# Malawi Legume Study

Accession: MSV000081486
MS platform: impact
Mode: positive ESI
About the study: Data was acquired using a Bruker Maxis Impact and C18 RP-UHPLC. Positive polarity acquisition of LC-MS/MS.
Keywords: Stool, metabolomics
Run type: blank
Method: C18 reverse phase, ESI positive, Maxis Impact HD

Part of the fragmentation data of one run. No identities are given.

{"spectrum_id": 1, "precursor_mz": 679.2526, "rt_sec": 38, "peakList": [[162.072,1],[311.057,2],[337.065,3],[337.105,53],[338.105,8],[339.111,2],[365.136,100],[366.139,17],[367.137,4],[448.512,2],[557.058,1],[583.960,2],[622.018,2],[622.056,3]]}

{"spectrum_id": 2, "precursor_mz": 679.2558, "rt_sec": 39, "peakList": [[135.971,2],[227.848,2],[238.928,2],[243.094,3],[306.819,2],[337.103,57],[338.107,9],[339.105,2],[340.067,1],[365.136,100],[366.142,18],[367.138,6],[440.031,2],[622.031,2]]}

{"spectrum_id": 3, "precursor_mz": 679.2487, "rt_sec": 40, "peakList": [[287.061,1],[337.031,2],[337.103,61],[338.107,15],[339.112,2],[365.070,2],[365.134,100],[366.139,23],[367.145,2],[464.131,1],[501.512,1],[505.901,1],[597.033,1],[622.012,2]]}

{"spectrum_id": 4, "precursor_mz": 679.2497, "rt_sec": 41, "peakList": [[160.990,2],[337.057,3],[337.106,51],[338.105,13],[339.063,2],[339.124,1],[365.135,100],[366.137,21],[367.133,1],[397.070,1],[409.123,1],[444.923,1],[479.047,2],[485.076,2]]}

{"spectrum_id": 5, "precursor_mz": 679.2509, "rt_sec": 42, "peakList": [[96.947,1],[163.077,2],[318.001,1],[337.104,41],[338.108,15],[339.116,3],[359.035,2],[365.137,100],[366.138,24],[367.133,4],[378.129,1],[432.803,2],[454.067,2],[548.511,2]]}

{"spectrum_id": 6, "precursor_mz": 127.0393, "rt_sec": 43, "peakList": [[82.067,12],[84.044,12],[84.958,42],[99.019,5],[102.966,9],[108.009,5],[109.100,4],[127.038,100]]}

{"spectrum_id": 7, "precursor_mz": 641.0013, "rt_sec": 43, "peakList": [[149.060,97],[214.932,29],[237.951,24],[248.909,25],[252.931,27],[284.083,26],[299.111,24],[325.225,29],[371.981,34],[510.500,22],[520.001,43],[545.061,24],[602.023,40],[641.007,100]]}

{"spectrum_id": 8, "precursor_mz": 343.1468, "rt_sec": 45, "peakList": [[105.034,24],[106.035,4],[107.041,1],[129.099,1],[149.057,1],[163.075,100],[164.078,12],[212.037,1],[214.006,2],[254.013,1],[255.050,2],[282.026,1],[341.279,2],[343.146,1]]}

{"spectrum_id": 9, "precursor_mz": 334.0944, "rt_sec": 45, "peakList": [[105.034,8],[149.059,100],[150.038,1],[150.063,14],[151.065,1],[334.097,2]]}

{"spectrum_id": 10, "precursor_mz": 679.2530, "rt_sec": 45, "peakList": [[163.079,2],[282.084,1],[337.103,65],[338.109,14],[338.955,2],[340.112,2],[365.135,100],[366.136,21],[367.135,3],[389.068,2],[399.001,2],[542.169,2],[622.035,3],[635.096,2]]}

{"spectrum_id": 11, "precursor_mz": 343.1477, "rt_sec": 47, "peakList": [[95.042,1],[105.033,20],[106.035,3],[158.022,1],[163.075,100],[164.078,10],[239.876,2],[247.039,2],[264.134,2],[267.038,2],[270.966,1],[274.917,2],[309.181,1],[327.201,3]]}

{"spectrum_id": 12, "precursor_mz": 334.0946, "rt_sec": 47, "peakList": [[105.033,5],[149.060,100],[150.063,18]]}

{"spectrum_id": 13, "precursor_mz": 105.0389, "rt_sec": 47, "peakList": [[77.040,22],[78.042,21],[95.050,100],[100.028,35]]}

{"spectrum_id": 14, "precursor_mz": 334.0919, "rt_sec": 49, "peakList": [[105.033,6],[149.059,100],[150.062,22]]}

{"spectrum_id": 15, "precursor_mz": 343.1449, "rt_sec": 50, "peakList": [[104.983,1],[105.033,26],[106.036,2],[163.036,3],[163.075,100],[163.910,1],[164.079,14],[196.026,1],[226.031,2],[266.025,2],[269.032,1],[289.219,1],[322.058,1],[337.893,2]]}

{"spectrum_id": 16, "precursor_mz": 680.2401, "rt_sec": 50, "peakList": [[285.068,1],[337.102,40],[338.109,10],[339.110,2],[365.135,100],[365.318,1],[366.140,20],[366.196,1],[367.147,4],[374.110,2],[377.028,1],[488.045,1],[557.539,1],[622.023,5]]}

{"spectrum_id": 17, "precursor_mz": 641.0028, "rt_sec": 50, "peakList": [[149.061,48],[269.970,36],[300.724,45],[317.984,56],[326.054,42],[331.950,38],[337.100,100],[338.117,56],[365.143,61],[553.164,44],[562.517,44],[602.025,69],[603.029,45],[640.997,100]]}

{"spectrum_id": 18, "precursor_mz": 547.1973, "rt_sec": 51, "peakList": [[106.036,2],[175.875,2],[206.084,2],[233.077,20],[234.015,2],[234.081,3],[237.078,5],[268.093,2],[272.888,3],[337.105,100],[338.112,20],[339.108,5],[455.530,2],[532.171,2]]}

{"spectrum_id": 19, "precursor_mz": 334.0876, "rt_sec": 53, "peakList": [[105.033,6],[149.059,100],[150.062,17],[151.065,3],[151.096,1]]}

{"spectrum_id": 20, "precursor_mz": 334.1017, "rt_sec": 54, "peakList": [[105.033,5],[149.059,100],[150.063,11],[151.063,2]]}

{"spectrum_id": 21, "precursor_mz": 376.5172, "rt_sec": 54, "peakList": [[88.077,10],[89.062,8],[105.035,11],[130.999,24],[149.060,100],[149.095,9],[173.083,11],[213.966,8],[233.088,8],[241.927,9],[261.061,11],[273.072,11],[284.003,9],[294.176,10]]}

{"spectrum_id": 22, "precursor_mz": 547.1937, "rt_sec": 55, "peakList": [[180.009,1],[186.069,2],[207.005,1],[233.076,11],[249.049,1],[311.172,2],[337.104,100],[338.107,19],[361.083,1],[392.909,2],[407.056,1],[470.500,1],[501.537,1],[508.050,1]]}

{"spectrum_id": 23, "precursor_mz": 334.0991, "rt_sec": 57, "peakList": [[105.033,5],[149.059,100],[150.062,12],[151.069,1],[215.023,1],[315.120,1],[334.100,2]]}

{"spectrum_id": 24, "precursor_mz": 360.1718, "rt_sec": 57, "peakList": [[105.032,12],[106.038,4],[135.014,2],[149.048,2],[151.094,2],[163.075,100],[164.078,15],[165.084,3],[226.996,2],[238.056,3],[300.078,2],[302.969,2],[303.853,2],[331.175,2]]}

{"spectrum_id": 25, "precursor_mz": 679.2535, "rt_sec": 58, "peakList": [[149.833,1],[265.717,1],[273.078,2],[286.082,1],[310.143,1],[336.887,1],[337.104,59],[338.064,1],[338.106,12],[365.136,100],[366.136,26],[367.150,2],[372.059,1],[622.015,2]]}

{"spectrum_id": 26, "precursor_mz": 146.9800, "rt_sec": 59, "peakList": [[78.029,5],[88.073,5],[98.095,7],[100.074,7],[105.021,16],[105.033,17],[118.937,6],[123.964,100],[124.974,10],[129.053,6],[131.972,5],[137.954,6],[142.012,5],[146.981,56]]}

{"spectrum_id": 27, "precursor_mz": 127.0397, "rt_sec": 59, "peakList": [[84.959,51],[85.037,7],[86.964,7],[102.947,5],[102.970,19],[124.020,7],[127.037,100]]}

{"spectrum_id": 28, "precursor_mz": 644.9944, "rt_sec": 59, "peakList": [[125.057,5],[149.059,100],[283.038,8],[315.126,22],[337.105,24],[337.998,7],[365.134,7],[374.463,6],[385.213,5],[435.080,5],[504.690,6],[518.922,5],[641.007,6],[642.722,5]]}

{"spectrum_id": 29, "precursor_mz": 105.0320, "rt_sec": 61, "peakList": [[77.039,14],[95.048,31],[101.023,5],[105.034,100]]}

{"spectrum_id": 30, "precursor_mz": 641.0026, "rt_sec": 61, "peakList": [[149.061,93],[246.924,45],[247.918,35],[327.147,33],[334.088,55],[365.137,34],[373.420,38],[389.012,32],[481.057,51],[513.038,34],[582.014,29],[602.019,55],[612.495,37],[641.006,100]]}

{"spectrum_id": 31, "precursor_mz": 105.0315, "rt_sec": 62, "peakList": [[77.038,15],[78.041,4],[95.047,10],[105.035,100]]}

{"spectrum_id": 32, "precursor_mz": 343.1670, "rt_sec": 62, "peakList": [[88.064,2],[105.033,30],[106.036,3],[117.069,2],[146.103,2],[149.057,2],[163.048,3],[163.075,100],[164.079,13],[192.999,2],[219.019,2],[283.030,2],[328.201,2],[331.217,2]]}

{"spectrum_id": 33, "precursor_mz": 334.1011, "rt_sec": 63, "peakList": [[105.035,6],[149.059,100],[150.063,15],[151.065,2],[315.123,1],[334.097,4]]}

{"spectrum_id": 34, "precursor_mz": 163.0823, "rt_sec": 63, "peakList": [[77.039,10],[91.052,11],[95.047,12],[105.033,100],[117.057,9],[118.065,8],[120.083,9],[130.046,15],[136.954,8],[139.980,11],[143.995,9]]}

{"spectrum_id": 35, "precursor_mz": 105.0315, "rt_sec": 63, "peakList": [[77.038,11],[95.048,21],[96.053,4],[105.033,100]]}

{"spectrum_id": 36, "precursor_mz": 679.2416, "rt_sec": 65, "peakList": [[181.152,1],[215.025,2],[269.073,1],[293.968,2],[337.102,52],[338.057,2],[338.108,11],[346.129,1],[365.080,2],[365.137,100],[366.137,19],[367.138,4],[368.984,1],[620.244,1]]}

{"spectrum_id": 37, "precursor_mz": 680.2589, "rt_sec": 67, "peakList": [[239.874,2],[336.938,1],[337.104,46],[338.065,1],[338.107,9],[339.103,1],[355.045,1],[365.004,2],[365.136,100],[366.144,21],[367.143,5],[518.018,1],[622.037,3],[626.881,1]]}

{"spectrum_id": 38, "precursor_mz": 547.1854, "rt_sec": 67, "peakList": [[211.064,2],[233.077,18],[318.822,3],[337.105,100],[338.043,2],[338.109,27],[339.105,3],[384.935,2],[437.534,2],[469.068,2],[470.840,2],[476.084,2],[493.997,3],[501.549,5]]}

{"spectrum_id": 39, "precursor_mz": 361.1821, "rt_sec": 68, "peakList": [[91.056,2],[105.033,15],[135.043,2],[148.993,2],[149.057,4],[163.075,100],[164.082,16],[181.042,2],[214.131,2],[215.044,2],[226.975,2],[289.036,2],[326.255,2],[343.155,2]]}

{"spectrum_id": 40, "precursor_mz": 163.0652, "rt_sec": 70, "peakList": [[105.033,100],[106.037,30],[123.084,6],[134.029,6],[134.956,9],[134.992,7],[159.968,9]]}

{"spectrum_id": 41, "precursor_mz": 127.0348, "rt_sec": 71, "peakList": [[81.024,29],[84.960,100],[86.950,22],[97.028,33],[98.061,22],[99.081,34],[105.021,35],[109.028,20],[110.055,24],[120.956,20],[124.054,32]]}

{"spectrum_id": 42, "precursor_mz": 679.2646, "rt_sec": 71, "peakList": [[78.001,2],[149.058,2],[300.030,2],[328.874,2],[337.106,60],[338.022,2],[338.104,12],[345.169,2],[365.135,100],[365.188,2],[366.139,19],[367.149,4],[368.141,2],[589.122,2]]}

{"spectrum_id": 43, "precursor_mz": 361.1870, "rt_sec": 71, "peakList": [[77.040,2],[100.993,2],[105.034,14],[131.006,3],[149.056,3],[163.075,100],[164.077,11],[164.992,2],[166.082,2],[175.117,2],[183.208,2],[304.994,2],[332.040,3],[350.006,2]]}

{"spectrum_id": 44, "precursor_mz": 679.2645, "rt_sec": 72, "peakList": [[164.078,2],[245.052,2],[337.057,2],[337.102,54],[338.107,9],[365.135,100],[366.084,4],[366.101,4],[366.139,23],[367.136,2],[385.316,2],[444.060,2],[573.091,1],[622.021,2]]}

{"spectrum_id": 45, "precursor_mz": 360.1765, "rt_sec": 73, "peakList": [[105.034,17],[105.072,2],[118.091,2],[149.012,2],[149.061,4],[163.074,100],[164.079,13],[177.054,3],[233.970,2],[261.125,3],[284.030,2],[286.069,2],[311.181,2],[329.992,2]]}

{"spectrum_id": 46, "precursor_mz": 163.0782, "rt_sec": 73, "peakList": [[101.096,6],[105.004,5],[105.034,37],[113.008,4],[133.100,4],[135.039,4],[135.945,5],[141.001,6],[151.040,11],[163.074,100]]}

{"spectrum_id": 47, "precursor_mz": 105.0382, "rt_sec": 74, "peakList": [[77.040,51],[95.049,100]]}

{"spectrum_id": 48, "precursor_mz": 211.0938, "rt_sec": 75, "peakList": [[101.048,3],[102.970,3],[105.033,36],[106.037,6],[121.066,3],[133.103,6],[143.986,3],[149.058,100],[150.060,14],[184.929,3],[190.070,4],[191.131,4],[194.022,3],[195.123,4]]}

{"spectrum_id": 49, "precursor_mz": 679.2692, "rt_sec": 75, "peakList": [[165.083,1],[199.866,2],[309.956,1],[337.105,66],[338.104,9],[338.146,2],[339.108,3],[365.134,100],[366.141,23],[367.132,3],[399.471,2],[487.552,1],[517.174,1],[560.919,2]]}

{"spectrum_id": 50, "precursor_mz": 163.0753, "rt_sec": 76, "peakList": [[95.049,7],[105.032,83],[106.038,20],[106.980,8],[116.968,7],[139.978,8],[140.040,8],[163.073,100]]}

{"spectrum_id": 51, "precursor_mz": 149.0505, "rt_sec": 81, "peakList": [[95.045,4],[103.064,4],[105.033,100],[106.037,10],[121.024,4],[122.017,5],[132.000,4],[147.029,5]]}

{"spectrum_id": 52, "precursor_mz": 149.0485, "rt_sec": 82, "peakList": [[95.048,8],[99.004,4],[105.013,5],[105.033,100],[106.037,4],[127.989,4]]}

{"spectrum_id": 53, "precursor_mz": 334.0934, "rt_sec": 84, "peakList": [[105.036,5],[149.059,100],[150.062,13],[151.064,1],[316.127,1]]}

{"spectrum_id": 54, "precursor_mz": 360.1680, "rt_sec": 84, "peakList": [[105.034,11],[106.038,4],[149.020,2],[149.059,5],[163.075,100],[164.076,11],[183.091,2],[189.129,2],[191.149,2],[215.060,2],[257.904,2],[280.198,2],[299.874,2],[358.298,2]]}

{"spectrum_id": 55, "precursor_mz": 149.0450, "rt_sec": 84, "peakList": [[88.078,2],[105.034,100],[106.850,2],[118.981,4],[122.017,2],[122.945,5],[130.089,4],[130.938,3],[132.004,4]]}

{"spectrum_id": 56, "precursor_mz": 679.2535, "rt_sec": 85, "peakList": [[163.075,3],[243.098,2],[247.080,2],[337.056,2],[337.103,81],[338.104,16],[339.115,4],[365.134,100],[366.137,27],[367.129,3],[368.158,2],[425.135,2],[622.013,2],[670.020,2]]}

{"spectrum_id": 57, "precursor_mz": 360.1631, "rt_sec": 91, "peakList": [[99.116,2],[105.034,11],[149.068,2],[153.087,3],[163.075,100],[164.077,14],[169.088,2],[179.072,3],[202.146,4],[300.154,2],[307.953,3],[335.137,3],[336.234,3],[343.158,2]]}

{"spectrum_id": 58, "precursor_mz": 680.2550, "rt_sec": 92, "peakList": [[129.108,2],[152.929,2],[163.078,2],[243.941,2],[337.105,56],[338.107,8],[339.114,2],[365.135,100],[366.139,23],[367.138,4],[367.741,2],[475.079,2],[486.079,2],[642.067,2]]}

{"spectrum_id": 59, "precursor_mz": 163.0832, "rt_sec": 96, "peakList": [[82.077,14],[91.049,9],[105.034,100],[106.035,35],[116.974,7],[139.983,7],[146.080,9],[152.023,14],[154.960,7]]}

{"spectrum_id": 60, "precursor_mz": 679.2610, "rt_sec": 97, "peakList": [[263.124,1],[337.104,54],[338.003,1],[338.107,11],[339.110,4],[355.284,1],[365.008,1],[365.135,100],[365.239,1],[366.140,22],[367.137,3],[532.319,2],[600.974,1],[622.009,2]]}

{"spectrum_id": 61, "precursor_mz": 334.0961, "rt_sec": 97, "peakList": [[105.032,5],[149.059,100],[150.035,1],[150.062,10],[215.023,1],[315.118,2],[334.097,4]]}

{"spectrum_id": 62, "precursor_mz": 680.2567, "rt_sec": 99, "peakList": [[197.018,2],[211.159,2],[243.100,2],[263.155,2],[337.103,45],[338.109,8],[365.135,100],[366.139,20],[367.132,2],[486.870,2],[519.979,2],[596.859,1],[608.465,1],[622.013,1]]}

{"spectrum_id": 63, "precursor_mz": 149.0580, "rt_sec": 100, "peakList": [[84.917,1],[95.048,1],[105.000,1],[105.034,24],[106.037,1],[115.029,1],[120.088,1],[124.967,1],[134.041,1],[137.177,1],[149.059,100]]}

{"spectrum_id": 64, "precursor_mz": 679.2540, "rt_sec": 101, "peakList": [[186.077,2],[337.049,2],[337.104,46],[338.070,2],[338.105,11],[351.058,1],[364.860,2],[365.063,3],[365.135,100],[365.199,2],[366.139,21],[367.140,3],[417.104,1],[498.256,1]]}

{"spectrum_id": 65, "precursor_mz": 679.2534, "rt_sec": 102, "peakList": [[163.071,2],[198.987,1],[331.039,1],[337.105,57],[338.106,13],[338.209,2],[339.110,3],[346.120,2],[365.052,1],[365.136,100],[366.137,27],[367.140,3],[391.085,2],[436.021,2]]}

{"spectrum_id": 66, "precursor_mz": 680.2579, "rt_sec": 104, "peakList": [[275.860,2],[294.955,2],[305.077,2],[337.103,73],[338.108,17],[339.106,2],[365.135,100],[366.140,31],[368.137,2],[401.036,2],[447.530,2],[485.061,2],[561.062,2],[622.042,2]]}

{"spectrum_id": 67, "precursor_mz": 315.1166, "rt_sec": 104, "peakList": [[105.034,12],[149.059,100],[150.063,11],[151.067,1]]}

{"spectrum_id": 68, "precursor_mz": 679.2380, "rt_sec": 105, "peakList": [[149.059,2],[187.063,1],[336.733,2],[337.106,57],[338.109,10],[339.223,1],[365.134,100],[366.139,30],[367.137,12],[368.140,2],[405.243,2],[413.981,1],[417.095,2],[507.530,2]]}

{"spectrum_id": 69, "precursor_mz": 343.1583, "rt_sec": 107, "peakList": [[105.034,22],[106.040,2],[107.038,2],[125.099,2],[131.087,2],[163.075,100],[164.078,13],[185.160,1],[258.074,2],[269.999,1],[283.008,2],[314.063,1],[327.199,1],[341.282,1]]}

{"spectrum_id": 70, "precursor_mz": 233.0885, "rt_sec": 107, "peakList": [[91.058,63],[95.083,41],[105.034,41],[120.080,59],[125.095,46],[131.976,65],[133.035,48],[171.982,43],[179.006,44],[203.997,37],[209.067,100],[215.023,48],[217.082,35],[217.111,37]]}

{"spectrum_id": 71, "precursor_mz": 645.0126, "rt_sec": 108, "peakList": [[84.027,14],[105.028,10],[149.060,100],[150.065,26],[196.968,9],[233.087,12],[295.079,10],[315.125,42],[328.904,10],[332.148,15],[337.105,38],[368.374,12],[371.984,10],[622.036,15]]}

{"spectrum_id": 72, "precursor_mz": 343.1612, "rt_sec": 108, "peakList": [[77.040,2],[105.033,28],[163.008,2],[163.046,6],[163.075,100],[164.079,19],[189.024,2],[209.118,2],[254.077,2],[265.172,2],[283.016,2],[295.991,2],[327.205,2],[341.263,4]]}

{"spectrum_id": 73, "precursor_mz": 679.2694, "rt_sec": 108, "peakList": [[274.145,1],[285.065,1],[337.102,64],[338.107,10],[365.069,2],[365.136,100],[365.444,1],[366.082,3],[366.138,28],[367.143,5],[367.661,1],[408.040,1],[485.067,2],[661.697,1]]}

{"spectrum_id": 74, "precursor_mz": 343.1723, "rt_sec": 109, "peakList": [[77.040,2],[89.061,2],[99.043,2],[105.033,31],[106.037,2],[145.074,2],[163.075,100],[164.077,15],[177.011,2],[190.963,2],[201.114,2],[249.066,2],[296.903,2],[341.256,2]]}

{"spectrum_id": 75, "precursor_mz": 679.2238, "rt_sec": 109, "peakList": [[284.036,1],[294.979,1],[305.137,1],[337.102,55],[338.054,2],[338.112,9],[339.115,1],[365.135,100],[366.059,1],[366.138,22],[391.062,1],[485.076,2],[575.984,1],[622.019,1]]}

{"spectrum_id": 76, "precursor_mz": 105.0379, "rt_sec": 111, "peakList": [[77.036,90],[95.049,100],[96.052,55]]}

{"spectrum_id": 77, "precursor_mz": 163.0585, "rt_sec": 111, "peakList": [[102.969,6],[105.033,100],[123.080,10],[134.967,7],[155.036,9]]}

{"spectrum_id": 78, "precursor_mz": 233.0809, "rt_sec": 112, "peakList": [[105.024,3],[105.037,3],[151.076,3],[160.984,3],[175.068,5],[191.958,4],[196.990,3],[197.011,8],[201.921,3],[209.061,3],[215.021,20],[215.164,4],[229.026,3],[233.078,100]]}

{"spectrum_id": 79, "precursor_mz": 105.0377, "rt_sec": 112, "peakList": [[77.041,15],[95.049,15],[101.923,3],[105.034,100]]}

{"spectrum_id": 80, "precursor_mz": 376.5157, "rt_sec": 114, "peakList": [[105.034,17],[126.023,10],[149.015,12],[149.060,100],[151.096,8],[151.125,8],[215.033,8],[230.963,8],[233.062,10],[243.893,13],[247.018,8],[315.118,14],[338.019,12],[347.108,8]]}

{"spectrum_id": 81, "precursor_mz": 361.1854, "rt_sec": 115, "peakList": [[105.034,13],[137.085,3],[149.060,2],[163.074,100],[164.077,12],[217.077,2],[231.963,2],[269.023,2],[287.070,3],[307.148,3],[307.981,2],[310.980,2],[316.099,3],[319.106,2]]}

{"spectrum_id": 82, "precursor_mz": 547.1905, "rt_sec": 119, "peakList": [[233.078,22],[291.846,3],[305.061,3],[337.046,4],[337.106,100],[338.108,26],[339.095,4],[340.136,2],[365.165,2],[408.059,3],[487.553,3],[494.011,2],[513.184,4],[518.154,2]]}

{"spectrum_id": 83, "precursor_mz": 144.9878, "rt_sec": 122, "peakList": [[84.959,4],[86.096,3],[99.045,7],[102.969,4],[104.046,4],[121.965,100],[122.017,10],[122.965,6],[123.962,15],[144.990,8]]}

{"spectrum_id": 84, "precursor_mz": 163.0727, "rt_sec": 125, "peakList": [[105.033,70],[106.036,12],[117.058,4],[128.042,5],[139.985,4],[144.067,4],[152.818,5],[163.075,100]]}

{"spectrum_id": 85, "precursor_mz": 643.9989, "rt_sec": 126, "peakList": [[149.059,100],[252.025,11],[315.122,32],[332.149,11],[334.100,31],[337.092,12],[365.134,14],[366.138,12],[391.087,11],[431.042,10],[521.990,12],[602.026,19],[622.038,12],[641.005,36]]}

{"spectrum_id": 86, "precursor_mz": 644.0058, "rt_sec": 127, "peakList": [[149.059,60],[215.016,7],[219.025,6],[247.013,6],[256.918,6],[285.069,6],[315.128,12],[332.088,8],[332.151,7],[334.085,5],[407.713,6],[620.891,6],[641.012,14],[644.005,100]]}

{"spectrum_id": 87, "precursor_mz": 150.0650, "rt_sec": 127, "peakList": [[89.059,4],[99.005,3],[105.034,100],[106.039,15],[122.021,6],[124.029,7],[132.002,7],[147.067,6],[150.062,54]]}

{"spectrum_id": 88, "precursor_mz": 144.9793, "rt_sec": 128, "peakList": [[104.006,4],[119.995,4],[121.966,100],[122.017,5],[122.980,4],[123.966,10],[127.048,6],[128.947,3],[131.963,9],[144.980,40]]}

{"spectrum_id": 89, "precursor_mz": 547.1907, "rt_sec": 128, "peakList": [[119.923,3],[233.077,14],[337.022,2],[337.063,4],[337.104,100],[338.066,3],[338.107,21],[339.112,2],[353.080,2],[361.007,2],[426.061,2],[487.574,5],[501.997,2],[506.679,2]]}

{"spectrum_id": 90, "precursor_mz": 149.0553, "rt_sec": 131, "peakList": [[78.942,3],[90.996,5],[95.045,2],[105.033,100],[106.039,6],[124.988,3],[125.021,3],[145.010,3]]}

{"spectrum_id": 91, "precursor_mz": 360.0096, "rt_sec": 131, "peakList": [[105.033,20],[106.027,2],[111.078,3],[121.066,2],[149.058,7],[163.074,100],[163.149,3],[164.081,16],[215.008,2],[268.046,2],[271.965,2],[315.246,2],[338.999,3],[343.180,4]]}
